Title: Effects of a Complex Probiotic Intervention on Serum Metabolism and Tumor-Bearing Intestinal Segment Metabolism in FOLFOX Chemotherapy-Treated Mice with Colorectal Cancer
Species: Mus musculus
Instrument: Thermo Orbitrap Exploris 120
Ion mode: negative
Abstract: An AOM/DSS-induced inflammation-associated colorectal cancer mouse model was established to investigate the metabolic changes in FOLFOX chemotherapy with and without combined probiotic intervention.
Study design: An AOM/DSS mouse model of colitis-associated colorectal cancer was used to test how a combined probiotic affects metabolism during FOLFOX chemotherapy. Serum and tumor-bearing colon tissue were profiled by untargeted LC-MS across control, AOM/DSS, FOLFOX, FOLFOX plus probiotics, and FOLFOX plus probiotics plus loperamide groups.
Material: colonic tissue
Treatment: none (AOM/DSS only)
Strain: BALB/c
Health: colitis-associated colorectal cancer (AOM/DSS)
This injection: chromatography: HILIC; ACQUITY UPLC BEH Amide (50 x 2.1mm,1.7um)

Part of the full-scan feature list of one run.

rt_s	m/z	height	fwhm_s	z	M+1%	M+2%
49	206.020	1.2e5	26	-	-	-
49	288.011	9.9e4	19	-	-	-
49	298.077	8.7e4	22	-	-	-
49	111.008	9.6e5	25	-	-	-
49	222.963	4.1e5	12	-	-	-
49	391.284	3.5e5	5	1	23	-
49	128.035	2.4e5	32	-	-	-
49	272.038	2.3e5	20	-	-	-
49	513.201	1.5e5	5	-	-	-
49	219.989	1.4e5	9	-	-	-
49	298.961	1.4e5	3	-	-	-
49	222.026	1.3e5	6	-	-	-
49	326.186	1.2e5	27	-	-	-
49	74.024	1.1e5	26	-	-	-
49	496.273	1.1e5	18	-	-	-
49	617.271	1.0e5	21	-	-	-
50	497.287	8.5e5	23	-	-	-
50	87.010	5.2e5	3	-	-	-
50	347.024	3.6e5	13	-	-	-
50	238.937	2.0e5	13	-	-	-
50	275.012	1.1e5	11	-	-	-
50	270.985	1.0e5	16	-	-	-
50	212.017	9.4e4	14	-	-	-
50	283.006	8.2e4	4	-	-	-
50	383.045	7.8e4	10	-	-	-
51	311.139	1.6e5	7	-	-	-
51	96.009	9.8e4	25	-	-	-
51	297.073	6.0e5	24	-	-	-
51	315.001	5.0e5	15	-	-	-
51	154.025	3.4e5	4	-	-	-
51	198.028	2.6e5	4	-	-	-
51	382.959	2.3e5	4	-	-	-
51	502.141	2.0e5	3	-	-	-
51	622.265	1.8e5	5	-	-	-
51	307.029	1.7e5	3	-	-	-
51	366.985	1.4e5	5	-	-	-
51	365.035	1.4e5	13	-	-	-
51	358.006	1.2e5	3	-	-	-
51	465.284	1.2e5	6	-	-	-
51	122.970	1.1e5	6	-	-	-
51	393.226	8.9e4	4	-	-	-
51	381.030	8.7e4	15	-	-	-
52	87.045	9.2e5	5	-	-	-
52	282.008	8.0e5	4	-	-	-
52	675.296	4.6e5	6	1	31	-
52	568.248	4.6e5	7	1	29	-
52	297.982	3.7e5	4	-	-	-
52	581.248	2.4e5	7	-	-	-
52	673.282	2.4e5	6	-	-	-
52	331.053	1.8e5	9	-	-	-
52	288.928	1.3e5	22	-	-	-
52	398.933	1.2e5	3	-	-	-
52	143.071	1.1e5	4	-	-	-
52	122.981	1.1e5	14	-	-	-
52	182.031	1.0e5	9	-	-	-
52	607.253	9.3e4	4	-	-	-
53	565.274	4.3e5	7	1	32	-
53	172.957	3.6e5	23	-	-	-
53	584.222	3.6e5	7	1	26	-
53	290.944	3.0e5	17	-	-	-
53	265.056	2.6e5	12	-	-	-
53	674.315	1.8e5	5	-	-	-
53	145.086	1.6e5	5	-	-	-
53	191.013	1.0e5	14	-	-	-
53	467.937	8.8e4	3	-	-	-
53	593.269	8.5e4	5	-	-	-
53	271.075	2.3e5	3	-	-	-
53	114.934	1.3e5	25	-	-	-
53	297.152	1.3e5	28	-	-	-
53	302.048	1.1e5	5	-	-	-
53	194.990	7.7e4	15	-	-	-
53	229.996	7.6e4	8	-	-	-
54	481.256	6.1e5	6	1	25	-
54	217.970	1.3e5	18	-	-	-
54	232.975	1.0e5	5	-	-	-
54	417.321	8.5e4	19	-	-	-
54	125.035	8.0e4	18	-	-	-
55	257.077	1.1e6	3	1	11	-
55	320.072	5.8e5	4	-	-	-
55	256.019	3.6e5	20	-	-	-
55	117.055	3.3e5	6	-	-	-
55	179.038	1.7e5	24	-	-	-
55	216.098	1.2e5	3	-	-	-
55	669.200	9.7e4	7	-	-	-
55	290.986	8.9e4	16	-	-	-
55	207.004	8.1e4	20	-	-	-
55	251.005	8.0e4	25	-	-	-
55	117.928	2.8e5	27	-	-	-
55	469.256	2.7e5	7	-	-	-
55	323.087	2.0e5	5	-	-	-
55	237.061	1.5e5	15	-	-	-
55	196.985	1.4e5	20	-	-	-
55	139.026	1.2e5	15	-	-	-
55	290.005	9.4e4	15	-	-	-
55	166.062	7.5e4	14	-	-	-
56	85.029	4.8e5	26	-	-	-
56	337.122	1.6e5	5	-	-	-
56	175.024	1.4e5	17	-	-	-
56	85.004	1.3e5	34	-	-	-
56	475.883	9.6e4	10	-	-	-
57	323.072	1.7e5	16	-	-	-
57	512.267	1.6e5	5	-	-	-
57	223.926	1.5e5	16	-	-	-
57	400.117	8.5e4	5	-	-	-
57	324.073	5.7e5	8	1	17	-
57	154.947	3.2e5	23	-	-	-
57	159.965	2.7e5	16	-	-	-
57	368.082	2.3e5	12	-	-	-
57	255.011	2.0e5	20	-	-	-
57	351.055	1.7e5	12	-	-	-
57	281.088	1.6e5	5	-	-	-
57	201.996	1.6e5	19	-	-	-
57	339.057	1.3e5	3	-	-	-
57	105.019	1.2e5	17	-	-	-
57	193.025	1.1e5	21	-	-	-
57	352.988	9.4e4	14	-	-	-
57	257.986	9.2e4	16	-	-	-
57	381.263	8.9e4	8	-	-	-
57	455.240	8.2e4	3	-	-	-
57	95.013	7.9e4	8	-	-	-
57	174.992	7.7e4	15	-	-	-
58	207.953	3.2e5	18	-	-	-
58	199.022	2.0e5	18	-	-	-
58	181.011	1.9e5	17	-	-	-
58	97.029	1.9e5	12	-	-	-
58	259.043	1.8e5	10	-	-	-
58	275.016	1.2e5	8	-	-	-
58	319.064	7.5e4	9	-	-	-
59	240.035	5.4e5	15	-	-	-
59	173.118	3.8e5	8	-	-	-
59	223.020	2.2e5	22	-	-	-
59	171.040	1.6e5	13	-	-	-
59	534.796	1.1e5	10	-	-	-
59	236.104	9.9e4	10	-	-	-
59	183.986	9.8e4	16	-	-	-
59	116.025	9.3e4	20	-	-	-
59	127.014	8.6e4	12	-	-	-
59	100.004	9.1e5	16	-	-	-
59	328.033	1.7e5	6	-	-	-
59	293.062	1.2e5	22	-	-	-
59	153.016	1.1e5	8	-	-	-
59	199.960	1.1e5	14	-	-	-
59	335.038	1.0e5	10	-	-	-
59	267.072	8.6e4	9	-	-	-
59	459.909	8.2e4	10	-	-	-
60	144.030	7.3e5	15	-	-	-
60	265.067	5.8e5	4	-	-	-
60	113.024	5.8e5	12	-	-	-
60	244.896	3.6e5	9	-	-	-
60	262.092	2.5e5	4	-	-	-
60	101.980	1.5e5	16	-	-	-
60	100.012	1.3e5	28	-	-	-
60	518.822	1.2e5	10	-	-	-
61	143.991	7.9e5	17	-	-	-
61	219.977	2.0e5	17	-	-	-
61	236.991	1.8e5	18	-	-	-
61	164.937	1.1e5	14	-	-	-
61	332.894	1.0e5	10	-	-	-
61	198.088	1.0e5	3	-	-	-
61	337.014	9.3e4	14	-	-	-
61	112.040	8.6e4	6	-	-	-
61	198.903	8.5e4	6	-	-	-
61	243.898	5.5e5	11	-	-	-
61	235.973	2.9e5	17	-	-	-
61	433.845	2.3e5	10	-	-	-
61	161.913	2.2e5	18	-	-	-
61	449.819	1.8e5	10	-	-	-
61	348.868	9.0e4	9	-	-	-
61	247.917	7.7e4	6	-	-	-
62	487.272	4.7e5	6	1	32	-
62	569.331	3.7e5	6	1	36	-
62	473.287	3.1e5	6	1	30	-
62	353.232	2.4e5	9	-	-	-
62	561.290	2.1e5	5	-	-	-
62	245.894	2.1e5	11	-	-	-
62	489.260	2.1e5	5	-	-	-
62	481.219	2.1e5	5	-	-	-
62	492.235	2.0e5	5	-	-	-
62	417.871	1.6e5	9	-	-	-
62	476.261	1.5e5	3	-	-	-
62	484.194	1.3e5	4	-	-	-
62	451.305	1.2e5	6	-	-	-
62	222.952	1.1e5	9	-	-	-
62	582.327	1.1e5	4	-	-	-
62	203.999	1.1e5	14	-	-	-
62	112.999	8.2e4	18	-	-	-
62	180.029	8.2e4	11	-	-	-
62	145.050	8.2e4	3	-	-	-
62	226.019	7.8e4	10	-	-	-
63	465.245	3.6e5	5	1	23	-
63	231.943	1.9e5	12	-	-	-
63	331.248	1.8e5	9	-	-	-
63	206.974	1.6e5	12	-	-	-
63	468.220	1.6e5	4	-	-	-
63	234.975	1.1e5	21	-	-	-
63	201.905	1.0e5	12	-	-	-
63	217.878	9.6e4	8	-	-	-
64	209.045	1.4e5	26	-	-	-
64	479.230	9.0e4	3	-	-	-
64	72.993	8.9e4	20	-	-	-
